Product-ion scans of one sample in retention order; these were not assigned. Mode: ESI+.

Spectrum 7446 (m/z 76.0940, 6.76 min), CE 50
76.0940		100
59.0676		79
54.5673		11
41.6503		11

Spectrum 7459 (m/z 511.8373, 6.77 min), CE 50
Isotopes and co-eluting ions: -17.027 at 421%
121.3662		100
94.6450		100
88.7118		94

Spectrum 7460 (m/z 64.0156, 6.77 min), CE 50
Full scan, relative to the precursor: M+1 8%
53.6732		84
47.4339		100
41.6779		83
40.3168		92

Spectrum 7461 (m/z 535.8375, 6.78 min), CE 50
525.8955		100
165.3275		94
129.0792		95
69.8607		95

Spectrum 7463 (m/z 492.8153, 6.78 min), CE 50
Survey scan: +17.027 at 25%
211.2165		97
122.7711		100
122.2926		99
120.0151		91
75.6135		82

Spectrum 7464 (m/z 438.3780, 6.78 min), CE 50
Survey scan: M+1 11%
411.1739		99
283.4199		89
221.7433		100
183.7036		90
140.3906		79
63.9295		81
61.7732		76
50.4913		74

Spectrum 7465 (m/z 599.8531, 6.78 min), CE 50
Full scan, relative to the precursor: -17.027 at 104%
516.4219		90
191.4628		100
122.3494		85

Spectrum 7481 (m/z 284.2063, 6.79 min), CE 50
229.5595		88
210.8036		88
113.6177		86
94.8357		91
89.8438		100
56.3909		96

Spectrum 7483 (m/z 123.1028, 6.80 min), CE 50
123.1028		5
80.0493		3
76.0941		100
59.0675		15

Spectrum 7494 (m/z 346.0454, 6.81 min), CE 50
86.0271		47
72.0807		100
58.2668		52

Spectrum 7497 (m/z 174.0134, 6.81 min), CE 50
115.9212		79
94.0980		80
52.0460		100

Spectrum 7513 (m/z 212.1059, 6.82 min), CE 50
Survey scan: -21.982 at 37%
183.9998		43
168.0685		89
71.9346		47
58.0650		100
56.9340		50

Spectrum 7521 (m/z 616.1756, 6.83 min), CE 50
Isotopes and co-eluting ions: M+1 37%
616.1754		100
557.1625		75
543.1536		2
498.1497		80
498.0554		3
497.2332		2
497.1408		56
496.1335		4
484.1362		2
483.1301		13
482.1234		8
481.1090		2
468.1003		5
467.0927		3
411.1830		2
269.2784		2
206.9749		2
180.2137		2
142.0815		2

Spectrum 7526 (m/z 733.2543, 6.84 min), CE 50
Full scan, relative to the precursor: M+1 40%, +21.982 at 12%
616.1754		100
557.1688		56
498.1511		64
497.1390		29
436.4381		27
266.8126		24

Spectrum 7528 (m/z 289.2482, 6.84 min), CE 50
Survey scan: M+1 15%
105.6534		13
102.0912		100
99.4946		13
94.5745		14
68.9916		14

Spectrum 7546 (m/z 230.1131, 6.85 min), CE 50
230.1141		68
181.0466		51
171.0402		64
143.0901		94
119.9012		45
71.0685		48
70.0649		100
60.0809		72
58.0650		62

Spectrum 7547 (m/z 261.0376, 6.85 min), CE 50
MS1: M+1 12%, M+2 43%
205.3283		100
128.6426		94
90.0322		97
81.8740		97
63.9669		100

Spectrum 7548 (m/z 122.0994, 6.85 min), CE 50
122.0968		44
93.9416		13
76.0940		27
75.0906		100
58.0643		22
51.9571		13
49.0750		13

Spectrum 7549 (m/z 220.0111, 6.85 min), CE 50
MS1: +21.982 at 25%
166.0881		92
94.9831		90
75.9569		100

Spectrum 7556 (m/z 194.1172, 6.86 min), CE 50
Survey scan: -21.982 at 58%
194.1175		49
135.0440		100
107.0493		34
71.9697		13
58.0652		22

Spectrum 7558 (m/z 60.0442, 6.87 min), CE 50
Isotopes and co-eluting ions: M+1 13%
60.0443		100
43.0178		35
42.0338		2

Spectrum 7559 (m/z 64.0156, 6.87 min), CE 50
51.3126		100

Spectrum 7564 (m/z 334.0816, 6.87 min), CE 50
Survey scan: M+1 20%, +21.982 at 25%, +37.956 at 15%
210.0566		61
198.0829		80
145.1532		66
120.9947		72
92.0577		100
89.9531		64
82.9582		56

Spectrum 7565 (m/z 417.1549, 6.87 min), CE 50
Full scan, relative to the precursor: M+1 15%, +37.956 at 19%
210.0813		100
147.1244		37
84.0809		50
72.0809		43

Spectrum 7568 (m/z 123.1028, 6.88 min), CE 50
123.1028		5
76.0941		100
59.0675		13

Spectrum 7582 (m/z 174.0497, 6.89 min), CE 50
174.0498		100
150.2443		49
148.7598		42
100.8469		50
71.4526		49
64.7034		47
42.1391		47

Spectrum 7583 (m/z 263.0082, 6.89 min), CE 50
207.3032		88
201.0571		100

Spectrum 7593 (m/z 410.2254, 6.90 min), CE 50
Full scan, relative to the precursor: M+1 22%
354.8847		100
213.3723		84
177.7586		78
98.8499		79
60.7544		85

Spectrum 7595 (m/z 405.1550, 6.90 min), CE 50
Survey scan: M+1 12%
285.9983		42
244.1466		38
198.0805		100
153.0675		42
116.9013		41

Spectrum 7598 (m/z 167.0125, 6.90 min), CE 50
94.6454		64
84.9595		100
69.0473		70
57.5982		51
46.6104		51
46.4917		66

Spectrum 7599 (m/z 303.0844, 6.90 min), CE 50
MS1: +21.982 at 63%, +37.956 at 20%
245.0562		70
210.5360		72
120.3772		73
84.0808		100
72.1195		67
67.8318		80

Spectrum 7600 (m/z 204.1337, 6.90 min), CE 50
101.0792		76
100.0759		100
85.0282		79
72.0584		41

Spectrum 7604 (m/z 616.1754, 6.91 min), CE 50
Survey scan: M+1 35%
616.1761		100
557.1633		78
498.1501		81
497.1416		50
496.1339		3
483.1279		13
482.1149		9
471.1263		3
468.1009		5
467.0938		3
336.0420		2
294.2296		2
152.1391		2

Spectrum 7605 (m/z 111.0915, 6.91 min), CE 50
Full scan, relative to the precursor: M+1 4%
111.0916		100
70.0651		21

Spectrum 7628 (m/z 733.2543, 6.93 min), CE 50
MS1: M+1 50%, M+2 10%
616.1777		100
557.1690		54
498.1470		57
448.1881		38
436.2971		35
94.0700		38

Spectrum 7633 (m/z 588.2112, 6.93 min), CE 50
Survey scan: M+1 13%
315.4034		78
306.4081		81
110.9264		86
94.0963		100
63.2381		76

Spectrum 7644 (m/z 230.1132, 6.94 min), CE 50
230.1125		54
227.9403		43
171.0395		64
142.0867		48
99.0185		47
76.0806		44
71.0682		59
70.0652		94
64.0585		44
60.0808		100
59.0730		52
58.0653		45

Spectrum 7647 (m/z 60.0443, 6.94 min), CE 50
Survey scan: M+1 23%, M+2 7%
60.0443		100
43.0178		40
42.0337		2

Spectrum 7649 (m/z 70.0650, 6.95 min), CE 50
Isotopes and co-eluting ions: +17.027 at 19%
70.0651		100
65.7103		6

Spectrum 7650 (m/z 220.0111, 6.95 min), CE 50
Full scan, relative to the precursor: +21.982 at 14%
178.4567		88
74.0545		97
69.3201		96
55.7869		100

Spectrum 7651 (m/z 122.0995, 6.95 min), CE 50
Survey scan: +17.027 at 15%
122.0968		51
95.0141		12
93.9253		11
76.0943		44
75.0909		100

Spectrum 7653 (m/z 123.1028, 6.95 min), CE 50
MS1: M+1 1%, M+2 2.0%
123.1029		4
76.0941		100
59.0676		14

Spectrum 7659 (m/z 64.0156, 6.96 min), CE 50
61.1953		100
47.0160		78

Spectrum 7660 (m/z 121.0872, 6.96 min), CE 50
121.0872		26
74.0785		100
70.9466		3
59.0185		3

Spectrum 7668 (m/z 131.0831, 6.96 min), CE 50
85.0839		100
84.0807		24

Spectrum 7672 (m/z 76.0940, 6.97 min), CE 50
76.0940		97
70.0893		10
60.0675		10
59.0676		100
48.3174		9
41.3181		10

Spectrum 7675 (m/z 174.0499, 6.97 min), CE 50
174.0499		19
114.0914		100
58.0651		53

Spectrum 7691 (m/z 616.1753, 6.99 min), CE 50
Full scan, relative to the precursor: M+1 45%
616.1751		100
557.1617		76
498.1494		83
497.1421		48
496.1285		4
483.1268		15
482.1204		9
481.1069		3
469.1123		4
468.1024		4
467.0950		4
112.0943		2
77.0737		2

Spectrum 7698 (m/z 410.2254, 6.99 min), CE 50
210.2386		85
175.1533		74
145.9281		75
98.9488		100

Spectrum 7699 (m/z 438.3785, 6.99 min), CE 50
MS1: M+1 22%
426.9102		100
417.8678		85
391.2382		84
388.4064		81
361.8654		89
323.8647		78
315.8710		96
303.1606		89
302.2233		73
300.1026		75
248.1533		84
247.7708		79
244.2432		72
221.2518		90
204.7744		84
195.8959		76
165.9978		77
155.9511		82
150.1948		72
149.8862		73
127.1492		83
113.9360		74
103.1348		82
91.9232		87
77.9565		87
70.0498		90
64.9886		78
50.9918		76

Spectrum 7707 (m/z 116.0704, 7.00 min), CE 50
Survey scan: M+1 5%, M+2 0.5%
116.0705		29
70.0651		100

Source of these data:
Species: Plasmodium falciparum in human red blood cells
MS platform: Thermo Orbitrap Exploris 240
Sample: material: red blood cells; treatment: vehicle (DMSO); strain: PfD7-GFP; health: infected; time: 8 h; chromatography: HILIC; Atlantis Premier BEH Z-HILIC (100 x 2.1mm, 1.7um)
Dataset: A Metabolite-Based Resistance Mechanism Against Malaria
